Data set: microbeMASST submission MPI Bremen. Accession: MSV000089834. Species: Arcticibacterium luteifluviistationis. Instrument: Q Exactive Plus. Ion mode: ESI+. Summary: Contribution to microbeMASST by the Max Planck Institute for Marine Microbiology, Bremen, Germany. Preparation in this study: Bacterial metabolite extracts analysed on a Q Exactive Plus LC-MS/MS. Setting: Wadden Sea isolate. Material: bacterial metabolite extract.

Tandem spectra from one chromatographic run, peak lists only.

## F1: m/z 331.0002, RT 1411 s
above 60% of base peak:
98.984
5-25%:
176.988
below 5%:
100.988 / 174.991

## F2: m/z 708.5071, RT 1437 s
above 60% of base peak:
495.264 / 551.326
25-60%:
607.388
5-25%:
439.201
below 5%:
129.102 / 663.448

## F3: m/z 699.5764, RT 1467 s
above 60% of base peak:
556.542
25-60%:
280.262 / 318.314
5-25%:
574.553
below 5%:
67.024 / 69.070 / 74.097 / 81.070 / 83.086 / 95.085 / 97.101 / 119.086 / 184.073 / 323.228

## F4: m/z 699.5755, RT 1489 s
above 60% of base peak:
556.542
25-60%:
318.314
5-25%:
74.097 / 184.072 / 280.260 / 574.552
below 5%:
81.070 / 83.086 / 93.070 / 95.086 / 97.101 / 115.087 / 121.101 / 323.232

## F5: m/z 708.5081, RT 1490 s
above 60% of base peak:
495.264 / 551.326
5-25%:
439.202 / 607.388
below 5%:
129.102 / 663.450

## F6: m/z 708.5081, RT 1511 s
above 60% of base peak:
495.264 / 551.326
25-60%:
607.388
5-25%:
439.202
below 5%:
129.102 / 663.451

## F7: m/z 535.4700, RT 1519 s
above 60% of base peak:
57.070 / 69.070 / 81.070 / 83.086 / 95.086
25-60%:
67.055 / 71.086 / 85.101 / 97.101 / 109.101 / 121.101 / 123.116 / 299.257 / 535.475

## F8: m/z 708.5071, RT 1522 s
above 60% of base peak:
495.264 / 551.326
25-60%:
607.388
5-25%:
439.202
below 5%:
129.102 / 663.448

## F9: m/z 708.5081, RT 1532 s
above 60% of base peak:
495.264 / 551.326
25-60%:
607.388
5-25%:
439.201
below 5%:
129.102 / 663.452

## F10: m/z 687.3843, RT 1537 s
above 60% of base peak:
184.073
25-60%:
548.394
5-25%:
63.923 / 66.986 / 66.989 / 95.085 / 120.966 / 164.008 / 185.075 / 283.064 / 430.167 / 448.180 / 586.963 / 628.358

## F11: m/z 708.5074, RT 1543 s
above 60% of base peak:
495.264 / 551.327
25-60%:
607.388
5-25%:
439.202
below 5%:
129.102 / 663.451

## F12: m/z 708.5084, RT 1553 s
above 60% of base peak:
495.264 / 551.327
25-60%:
607.388
5-25%:
439.202
below 5%:
129.102 / 663.449

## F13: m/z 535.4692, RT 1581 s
above 60% of base peak:
69.070 / 81.070 / 83.086 / 95.086
25-60%:
57.070 / 67.055 / 71.086 / 85.101 / 97.101 / 109.101 / 111.117 / 121.101 / 123.116 / 135.116

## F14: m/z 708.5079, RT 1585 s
above 60% of base peak:
495.264 / 551.326
5-25%:
439.202 / 607.389
below 5%:
663.451

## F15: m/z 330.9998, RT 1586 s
above 60% of base peak:
98.984
5-25%:
176.989
below 5%:
174.991

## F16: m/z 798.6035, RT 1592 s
above 60% of base peak:
184.073
25-60%:
604.564
5-25%:
81.070 / 185.076 / 306.314 / 324.324 / 586.549
below 5%:
60.045 / 67.890 / 86.096 / 95.085 / 125.000 / 298.273 / 604.470

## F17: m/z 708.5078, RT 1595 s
above 60% of base peak:
495.264 / 551.326
25-60%:
607.388
5-25%:
439.201
below 5%:
663.449

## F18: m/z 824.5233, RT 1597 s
above 60% of base peak:
138.054 / 184.073
25-60%:
144.065 / 168.065 / 186.075 / 204.086
5-25%:
126.054
below 5%:
92.966 / 213.918 / 523.458 / 710.957 / 740.363

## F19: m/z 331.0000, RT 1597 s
above 60% of base peak:
98.984
5-25%:
174.991 / 176.988

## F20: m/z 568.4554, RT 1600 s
above 60% of base peak:
368.350
25-60%:
123.116 / 250.252 / 332.223
5-25%:
311.293 / 568.451
below 5%:
57.070 / 81.070 / 89.060 / 90.055 / 97.101 / 102.091 / 109.101 / 326.267

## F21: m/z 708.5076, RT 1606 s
above 60% of base peak:
495.264 / 551.327
25-60%:
607.388
5-25%:
439.203
below 5%:
663.451

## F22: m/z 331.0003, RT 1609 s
above 60% of base peak:
98.984
5-25%:
176.988
below 5%:
174.992

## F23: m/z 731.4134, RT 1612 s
above 60% of base peak:
184.073
25-60%:
409.152 / 427.165 / 445.175
5-25%:
86.097 / 185.076 / 315.145 / 391.142 / 432.173 / 450.173 / 576.499
below 5%:
67.893 / 69.070 / 665.224

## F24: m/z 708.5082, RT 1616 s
above 60% of base peak:
495.264 / 551.326
25-60%:
607.388
5-25%:
439.202
below 5%:
536.487 / 663.448

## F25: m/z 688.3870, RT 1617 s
above 60% of base peak:
184.073
25-60%:
407.154
5-25%:
86.097 / 325.181 / 389.142 / 425.164 / 448.177
below 5%:
430.168 / 443.172
